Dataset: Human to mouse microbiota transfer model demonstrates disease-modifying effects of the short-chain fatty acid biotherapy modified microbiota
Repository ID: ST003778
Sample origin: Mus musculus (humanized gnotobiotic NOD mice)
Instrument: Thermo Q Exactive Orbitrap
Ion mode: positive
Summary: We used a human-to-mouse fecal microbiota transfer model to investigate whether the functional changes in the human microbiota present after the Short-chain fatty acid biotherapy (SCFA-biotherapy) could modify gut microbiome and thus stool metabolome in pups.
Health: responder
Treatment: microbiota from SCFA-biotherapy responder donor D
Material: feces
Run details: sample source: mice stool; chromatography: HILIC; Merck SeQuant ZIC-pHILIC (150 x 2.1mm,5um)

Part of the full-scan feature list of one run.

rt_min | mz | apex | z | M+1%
4.20 | 441.2025 | 1.9e6 | - | -
4.20 | 498.3465 | 1.5e6 | - | -
4.20 | 494.3237 | 1.2e6 | - | -
4.22 | 573.2956 | 2.1e6 | - | -
4.22 | 244.1911 | 1.9e6 | - | -
4.22 | 304.2852 | 1.5e6 | - | -
4.23 | 439.3573 | 2.5e6 | - | -
4.23 | 452.2771 | 1.5e6 | - | -
4.25 | 282.2796 | 5.4e6 | - | -
4.25 | 423.3625 | 3.8e6 | - | -
4.25 | 442.2834 | 2.8e6 | - | -
4.25 | 459.3831 | 2.5e6 | 1 | 38
4.25 | 256.2640 | 1.8e6 | - | -
4.25 | 443.3819 | 1.5e6 | - | -
4.25 | 445.2913 | 1.3e6 | - | -
4.25 | 841.4821 | 1.1e6 | - | -
4.26 | 879.5488 | 1.5e6 | - | -
4.26 | 280.2638 | 1.3e6 | - | -
4.28 | 473.3631 | 1.4e6 | - | -
4.28 | 440.3606 | 1.3e6 | - | -
4.28 | 427.2922 | 1.1e6 | - | -
4.28 | 280.1751 | 1.1e6 | - | -
4.29 | 893.5634 | 1.7e6 | - | -
4.29 | 394.1975 | 1.3e6 | - | -
4.31 | 424.2823 | 2.1e6 | - | -
4.31 | 424.3664 | 1.4e6 | - | -
4.32 | 330.2394 | 1.7e6 | - | -
4.32 | 400.2464 | 1.1e6 | - | -
4.34 | 423.3304 | 1.2e6 | - | -
4.34 | 503.2882 | 1.2e6 | - | -
4.34 | 333.2065 | 1.1e6 | - | -
4.35 | 360.2138 | 2.1e6 | - | -
4.35 | 917.7599 | 1.1e6 | 1 | 73
4.37 | 376.2236 | 4.2e6 | 1 | 34
4.37 | 680.5190 | 2.1e6 | - | -
4.37 | 575.3086 | 1.7e6 | - | -
4.37 | 307.2637 | 1.4e6 | - | -
4.37 | 359.2791 | 1.3e6 | - | -
4.37 | 370.2336 | 1.2e6 | - | -
4.37 | 517.3004 | 1.1e6 | - | -
4.37 | 475.3786 | 1.1e6 | - | -
4.38 | 268.2275 | 1.9e6 | - | -
4.38 | 180.1025 | 1.8e6 | - | -
4.40 | 315.1939 | 1.1e6 | - | -
4.41 | 246.1901 | 1.9e6 | - | -
4.43 | 357.2636 | 1.3e6 | - | -
4.44 | 303.1707 | 4.2e6 | 1 | 21
4.46 | 289.2378 | 1.4e6 | - | -
4.47 | 412.2705 | 1.7e6 | - | -
4.47 | 355.2489 | 1.4e6 | - | -
4.47 | 480.3445 | 1.2e6 | - | -
4.49 | 427.2660 | 2.9e6 | - | -
4.49 | 342.2399 | 1.9e6 | - | -
4.49 | 567.3195 | 1.8e6 | - | -
4.49 | 551.3064 | 1.2e6 | - | -
4.50 | 400.1801 | 1.3e6 | - | -
4.52 | 505.2674 | 2.1e6 | - | -
4.52 | 943.5261 | 1.7e6 | - | -
4.52 | 361.2952 | 1.5e6 | - | -
4.52 | 396.2132 | 1.4e6 | - | -
4.52 | 335.2221 | 1.3e6 | - | -
4.52 | 605.3162 | 1.1e6 | - | -
4.53 | 277.1289 | 4.8e6 | - | -
4.53 | 531.3134 | 2.5e6 | - | -
4.53 | 173.0814 | 1.2e6 | - | -
4.53 | 955.5696 | 1.1e6 | - | -
4.55 | 87.0443 | 1.1e6 | - | -
4.56 | 455.3497 | 2.3e6 | - | -
4.56 | 191.0922 | 2.2e6 | - | -
4.56 | 313.1767 | 1.3e6 | - | -
4.58 | 428.2655 | 3.7e6 | 1 | 32
4.58 | 454.3420 | 2.9e6 | - | -
4.58 | 492.2352 | 2.7e6 | 1 | 29
4.58 | 263.1418 | 2.7e6 | - | -
4.58 | 555.3123 | 1.9e6 | - | -
4.58 | 353.2325 | 1.7e6 | - | -
4.58 | 456.3301 | 1.5e6 | - | -
4.58 | 253.0712 | 1.2e6 | - | -
4.59 | 306.1340 | 2.8e6 | - | -
4.59 | 373.2587 | 1.2e6 | - | -
4.59 | 466.3198 | 1.2e6 | - | -
4.59 | 368.2183 | 1.1e6 | - | -
4.61 | 371.2426 | 1.4e6 | - | -
4.62 | 516.3000 | 2.2e6 | 1 | 35
4.62 | 332.2189 | 2.0e6 | - | -
4.62 | 347.2623 | 1.1e6 | - | -
4.62 | 944.5285 | 1.1e6 | - | -
4.64 | 416.1703 | 2.7e6 | 1 | 36
4.64 | 412.2439 | 2.5e6 | - | -
4.64 | 553.2953 | 2.4e6 | 1 | 41
4.64 | 429.2058 | 1.1e6 | - | -
4.64 | 379.3061 | 1.1e6 | - | -
4.65 | 272.1133 | 4.8e6 | - | -
4.65 | 255.0869 | 3.0e6 | - | -
4.65 | 377.2905 | 1.7e6 | - | -
4.65 | 375.2743 | 1.6e6 | - | -
4.65 | 597.3596 | 1.4e6 | - | -
4.65 | 351.2161 | 1.1e6 | - | -
4.67 | 400.1395 | 4.7e6 | 1 | 25
4.67 | 519.2823 | 1.5e6 | - | -
4.67 | 241.0712 | 1.5e6 | - | -
4.67 | 242.1141 | 1.4e6 | - | -
4.67 | 324.1445 | 1.1e6 | - | -
4.68 | 448.2815 | 1.5e6 | - | -
4.68 | 318.1674 | 1.2e6 | - | -
4.70 | 621.3137 | 4.3e6 | 1 | 45
4.70 | 444.2964 | 1.7e6 | - | -
4.71 | 346.2589 | 5.5e6 | - | -
4.71 | 603.3031 | 3.5e6 | 1 | 42
4.71 | 468.3089 | 3.1e6 | - | -
4.71 | 329.2324 | 2.7e6 | - | -
4.71 | 191.0920 | 2.6e6 | - | -
4.71 | 460.2921 | 2.2e6 | - | -
4.71 | 450.2973 | 1.6e6 | - | -
4.71 | 561.3306 | 1.6e6 | - | -
4.71 | 446.2754 | 1.6e6 | - | -
4.71 | 349.2589 | 1.6e6 | - | -
4.71 | 386.2539 | 1.4e6 | - | -
4.71 | 393.2269 | 1.4e6 | - | -
4.71 | 434.2572 | 1.4e6 | - | -
4.71 | 607.3162 | 1.3e6 | - | -
4.71 | 635.3408 | 1.1e6 | - | -
4.71 | 378.2480 | 1.1e6 | - | -
4.73 | 331.2484 | 2.5e6 | - | -
4.73 | 609.3284 | 2.4e6 | - | -
4.73 | 405.2177 | 1.9e6 | - | -
4.73 | 411.2382 | 1.8e6 | - | -
4.73 | 547.3128 | 1.6e6 | - | -
4.73 | 511.2558 | 1.1e6 | - | -
4.74 | 549.2917 | 4.5e6 | - | -
4.74 | 195.1233 | 1.3e6 | - | -
4.76 | 347.2432 | 2.2e6 | - | -
4.77 | 410.1646 | 1.1e6 | - | -
4.84 | 534.3306 | 5.2e6 | - | -
4.84 | 471.3472 | 2.1e6 | - | -
4.85 | 538.2848 | 1.2e6 | - | -
4.87 | 410.3271 | 2.8e6 | - | -
4.87 | 310.2745 | 2.6e6 | - | -
4.87 | 408.2120 | 1.1e6 | - | -
4.88 | 586.3422 | 5.1e6 | 1 | 41
4.88 | 439.3577 | 2.3e6 | - | -
4.88 | 339.2897 | 1.1e6 | - | -
4.90 | 374.3278 | 3.5e6 | 1 | 33
4.90 | 423.3626 | 2.4e6 | - | -
4.90 | 357.3006 | 2.1e6 | - | -
4.90 | 459.3833 | 1.8e6 | - | -
4.90 | 455.3512 | 1.8e6 | - | -
4.90 | 518.3503 | 1.7e6 | - | -
4.90 | 235.1082 | 1.7e6 | - | -
4.90 | 535.3293 | 1.4e6 | - | -
4.90 | 473.3630 | 1.4e6 | - | -
4.91 | 305.1870 | 2.6e6 | - | -
4.91 | 413.1745 | 2.4e6 | - | -
4.91 | 440.3610 | 1.1e6 | - | -
4.93 | 424.3069 | 2.4e6 | 1 | 33
4.94 | 477.2720 | 2.6e6 | - | -
4.94 | 423.2749 | 1.5e6 | - | -
4.94 | 417.2023 | 1.2e6 | - | -
4.96 | 279.1716 | 4.8e6 | 1 | 18
4.97 | 367.2102 | 1.2e6 | - | -
4.99 | 342.2395 | 2.0e6 | - | -
4.99 | 380.2188 | 1.6e6 | - | -
4.99 | 376.1878 | 1.3e6 | - | -
4.99 | 1078.5459 | 1.1e6 | - | -
5.00 | 362.1721 | 2.6e6 | - | -
5.00 | 460.2917 | 2.4e6 | - | -
5.00 | 319.1667 | 1.9e6 | - | -
5.00 | 534.2933 | 1.9e6 | - | -
5.00 | 444.2594 | 1.9e6 | - | -
5.00 | 328.1879 | 1.6e6 | - | -
5.00 | 219.1384 | 1.4e6 | - | -
5.00 | 373.1982 | 1.3e6 | - | -
5.00 | 545.2899 | 1.3e6 | - | -
5.00 | 374.2455 | 1.2e6 | - | -
5.00 | 486.2245 | 1.2e6 | - | -
5.00 | 309.1815 | 1.2e6 | - | -
5.00 | 404.1822 | 1.2e6 | - | -
5.00 | 448.1716 | 1.1e6 | - | -
5.02 | 347.2434 | 5.2e6 | - | -
5.02 | 364.2701 | 4.7e6 | 1 | 19
5.02 | 263.1409 | 4.6e6 | - | -
5.02 | 332.2188 | 4.1e6 | - | -
5.02 | 542.2713 | 3.9e6 | 1 | 57
5.02 | 294.1555 | 3.7e6 | - | -
5.02 | 328.2236 | 3.3e6 | - | -
5.02 | 345.2285 | 2.5e6 | - | -
5.02 | 349.2588 | 2.5e6 | - | -
5.02 | 245.1387 | 2.4e6 | - | -
5.02 | 342.2036 | 2.2e6 | - | -
5.02 | 388.1878 | 2.1e6 | - | -
5.02 | 364.1881 | 2.0e6 | - | -
5.02 | 105.0548 | 1.9e6 | - | -
5.02 | 239.1646 | 1.9e6 | - | -
5.02 | 213.1492 | 1.8e6 | - | -
5.02 | 402.2495 | 1.8e6 | - | -
5.02 | 221.1540 | 1.7e6 | - | -
5.02 | 310.1772 | 1.7e6 | - | -
5.02 | 137.0964 | 1.7e6 | - | -
5.02 | 511.2555 | 1.6e6 | - | -
5.02 | 496.3054 | 1.6e6 | - | -
